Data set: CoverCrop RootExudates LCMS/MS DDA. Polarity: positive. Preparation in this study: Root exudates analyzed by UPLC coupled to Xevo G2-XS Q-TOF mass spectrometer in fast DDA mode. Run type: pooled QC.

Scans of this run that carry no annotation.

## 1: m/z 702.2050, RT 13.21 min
-----
446.1249 8
445.1215 19
430.0919 18
429.0893 68
372.1043 22
371.1031 78
356.0710 28
355.0705 100
342.0159 6
341.0226 34
297.0867 13
282.0577 4
281.0532 21
267.0010 5
224.0651 4
223.0650 25
207.0313 3
149.0474 4
-----

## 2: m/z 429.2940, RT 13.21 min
-----
393.3846 59
343.0204 100
341.0217 30
322.1128 30
283.2650 54
206.1245 49
178.0989 33
123.1158 38
73.0445 33
-----

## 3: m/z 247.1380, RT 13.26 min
-----
219.1888 10
219.0527 3
207.0342 10
201.0546 12
190.1176 4
189.1108 3
174.1313 4
166.1139 3
165.1090 3
164.1054 3
163.0961 3
159.1246 5
156.0272 4
148.0863 21
141.0119 4
133.0983 8
125.0804 4
124.0885 100
107.0605 4
83.0592 4
77.0376 3
-----

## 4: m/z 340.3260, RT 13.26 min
-----
301.0664 36
299.1701 49
283.0497 51
280.1690 34
280.1256 36
270.2703 45
225.1163 58
221.1106 36
198.1797 38
155.0350 100
153.1257 43
130.1272 45
97.0928 34
-----

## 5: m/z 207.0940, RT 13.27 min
-----
178.1322 7
166.0972 5
165.1130 11
149.0836 6
149.0254 5
148.0899 100
137.0978 6
125.0987 4
125.0682 4
124.9714 5
124.1121 5
124.0869 74
123.0688 4
122.0990 15
117.0700 4
112.1162 6
107.0609 5
105.0340 4
98.9651 11
84.0524 7
83.0605 16
-----

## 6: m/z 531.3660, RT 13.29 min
-----
524.4904 49
505.9214 53
494.3529 42
417.2983 49
396.1912 42
379.2132 42
374.1412 51
331.3443 60
296.1955 100
279.2117 51
241.0968 60
-----

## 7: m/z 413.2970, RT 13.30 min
-----
413.2968 99
397.1978 27
385.2747 26
367.1808 27
301.1078 26
291.1873 30
283.2459 26
279.1172 29
256.0675 100
217.1049 67
207.9799 27
-----

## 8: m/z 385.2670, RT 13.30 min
-----
385.2640 49
322.0887 100
316.9228 42
273.1167 44
261.0746 42
256.9215 42
219.9880 46
207.1672 39
133.0986 37
-----

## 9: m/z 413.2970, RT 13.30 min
-----
395.1875 100
373.2945 53
324.0501 76
286.0709 71
283.0027 53
270.0051 47
257.9633 55
253.1467 79
249.1068 50
217.1049 47
174.0822 50
150.0707 58
107.9659 53
-----

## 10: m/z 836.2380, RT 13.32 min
-----
836.2445 53
795.3678 19
739.5126 12
609.0767 11
521.3821 16
507.1222 16
491.3896 11
477.1699 10
430.1003 16
417.0423 11
371.1324 33
359.0555 27
358.0768 26
358.0602 22
357.0673 100
356.0743 25
356.0576 10
355.0874 17
283.2681 44
283.0508 22
282.0614 30
281.0648 13
281.0476 11
241.1128 12
229.8035 13
222.0819 22
221.0915 14
-----

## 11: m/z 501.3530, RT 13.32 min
-----
501.3482 72
442.1584 20
439.3421 18
379.7884 20
301.0593 22
295.1885 21
295.1759 100
277.1880 30
277.1630 43
265.1518 19
205.0527 19
165.0496 28
-----

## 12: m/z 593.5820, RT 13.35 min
-----
575.5966 5
443.2316 5
413.1932 4
369.2356 4
367.2161 6
328.3371 14
327.3383 100
311.3299 6
310.3074 78
309.3335 31
309.3198 9
281.0476 5
265.1833 4
212.1404 4
179.1148 4
-----

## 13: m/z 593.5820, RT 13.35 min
-----
593.5780 5
575.5863 6
533.3961 5
357.1623 12
327.3443 100
327.3254 40
319.1926 6
311.3165 7
310.3376 5
310.3137 67
310.2969 10
309.3298 77
299.3094 5
293.1920 6
259.0752 9
188.0650 5
109.1018 5
-----

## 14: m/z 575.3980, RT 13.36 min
-----
575.5043 5
575.4287 92
575.4028 100
575.3589 5
575.3164 4
-----

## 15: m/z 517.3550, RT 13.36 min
-----
517.3607 100
500.2727 7
461.3113 15
417.1560 7
391.2897 7
347.0161 7
313.2659 10
135.0832 10
70.0524 7
-----

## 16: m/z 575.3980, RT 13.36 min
-----
515.0684 67
507.3179 37
469.2171 49
463.1600 67
239.2503 100
221.2308 47
207.0957 39
123.1082 35
-----

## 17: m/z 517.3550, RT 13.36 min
-----
515.4048 96
402.1920 78
251.0967 83
157.1052 100
-----

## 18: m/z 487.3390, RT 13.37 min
-----
446.9780 76
443.3838 44
442.4399 86
296.1809 40
263.0818 36
248.9454 40
221.1552 36
136.0844 52
134.0763 72
89.0694 100
-----

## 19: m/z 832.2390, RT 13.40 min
-----
832.2511 12
504.1158 4
503.1197 4
503.1028 3
429.0898 16
415.0519 3
415.0352 3
356.0715 24
355.0712 100
281.0516 29
222.0874 5
221.0849 16
-----

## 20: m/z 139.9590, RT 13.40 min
-----
115.0628 7
100.0762 100
98.9842 5
98.1027 8
80.9784 37
80.9727 48
58.0333 8
-----

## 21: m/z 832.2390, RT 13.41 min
-----
832.2442 16
504.1044 3
503.1211 3
503.0943 5
429.0910 10
356.0728 15
355.0708 100
341.0290 8
341.0157 3
282.0490 3
281.0604 7
281.0498 12
221.0890 15
221.0784 4
-----

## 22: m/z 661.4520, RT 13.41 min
-----
644.5198 29
623.5873 28
607.3840 33
495.2691 25
490.3585 28
489.3691 35
489.3503 100
459.1896 26
419.3048 53
405.2278 35
206.9475 29
195.1027 33
-----

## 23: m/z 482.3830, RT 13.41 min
-----
442.3369 7
442.3150 14
442.2975 15
441.2988 100
400.3437 4
315.1512 5
133.0904 6
-----

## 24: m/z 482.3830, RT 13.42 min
-----
442.3138 24
442.2982 12
441.2988 100
315.1583 4
-----

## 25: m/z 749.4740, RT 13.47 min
-----
749.4843 100
732.4885 3
704.4851 5
703.5905 3
703.4860 14
687.4785 2
660.3257 3
657.4938 7
518.6320 4
478.9877 2
429.2343 3
341.2015 6
328.2432 3
319.2264 5
301.0761 3
-----

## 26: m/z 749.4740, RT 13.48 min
-----
743.8583 80
704.4995 100
704.4752 44
703.4724 96
679.0433 51
658.4804 58
651.4517 42
630.4846 60
629.4762 40
627.6362 64
574.3843 40
189.1150 44
115.0778 64
89.0593 53
-----

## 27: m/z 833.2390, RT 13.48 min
-----
833.2325 22
578.1320 6
505.1272 3
505.1073 7
504.1227 3
504.0990 4
503.1131 6
431.0829 5
429.1007 11
429.0806 9
416.0439 3
369.1141 4
357.0668 16
356.0942 4
356.0701 35
355.0721 100
341.0026 3
296.1133 3
295.1094 3
283.0530 5
282.0546 12
281.0679 9
281.0541 34
223.0868 4
221.0857 29
209.0389 4
147.0658 3
-----

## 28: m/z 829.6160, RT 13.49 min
-----
829.6182 100
531.3634 1
-----

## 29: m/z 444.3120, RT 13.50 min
-----
402.9985 32
389.2531 100
341.0227 65
324.9828 69
277.1251 40
267.1797 85
249.1544 50
249.0768 85
211.1135 31
187.0205 84
152.9853 45
116.1104 31
-----

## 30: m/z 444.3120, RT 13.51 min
-----
403.2950 62
385.1086 100
363.0616 76
341.0229 79
340.9987 62
329.1110 65
319.1231 62
297.2591 69
280.9702 69
273.0685 69
213.1480 69
148.1143 69
124.0751 93
-----

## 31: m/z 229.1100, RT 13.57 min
-----
196.1212 6
157.0461 6
148.0984 13
148.0857 100
145.0792 5
143.0918 7
135.1116 9
131.0560 5
108.0590 6
95.0516 6
-----

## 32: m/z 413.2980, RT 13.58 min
-----
397.7462 77
396.2551 88
396.1964 69
373.0006 81
372.1673 69
288.2525 100
189.0446 77
119.0875 85
-----

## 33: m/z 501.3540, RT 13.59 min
-----
451.2560 10
402.2231 13
379.7936 7
298.0667 7
295.1762 100
287.9585 8
277.1694 21
221.0999 21
165.0355 32
149.0623 7
135.0787 8
-----

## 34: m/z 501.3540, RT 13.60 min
-----
381.1738 23
295.1745 100
295.1445 19
277.1755 32
277.1591 50
179.0577 21
135.0858 26
135.0799 20
135.0743 22
95.0916 35
-----

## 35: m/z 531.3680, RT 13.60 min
-----
496.3987 35
430.2908 47
296.1759 53
262.1425 49
247.0452 41
235.1311 45
217.1228 35
179.0206 41
174.1294 100
169.2020 92
117.9600 35
115.0158 41
-----

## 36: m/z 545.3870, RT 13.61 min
-----
536.4260 30
535.7209 40
500.3137 100
500.2747 30
486.3794 47
465.2421 32
401.2118 35
377.2440 33
375.0885 35
297.2820 35
279.0987 47
239.1249 55
201.0665 33
151.1008 62
-----

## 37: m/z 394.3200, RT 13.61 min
-----
386.7531 100
349.1697 93
335.1803 60
323.2598 67
321.1144 60
290.1469 67
134.0957 60
133.0846 83
111.0825 67
89.0583 77
-----

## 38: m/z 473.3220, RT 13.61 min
-----
473.3244 100
446.2387 10
428.2004 9
401.1155 12
349.2670 9
281.1469 10
157.0459 11
146.1038 10
85.0642 11
-----

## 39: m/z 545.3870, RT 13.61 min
-----
517.2975 61
500.2870 61
475.3803 50
464.9418 97
461.7291 100
447.3909 53
301.1941 55
288.2213 47
280.1632 50
280.0924 55
176.0894 63
133.0875 50
89.0596 47
-----

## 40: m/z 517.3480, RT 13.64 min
-----
517.3554 100
499.2739 15
362.1939 25
311.1779 16
281.0623 11
227.1846 12
174.0917 16
134.0925 12
130.9946 13
-----
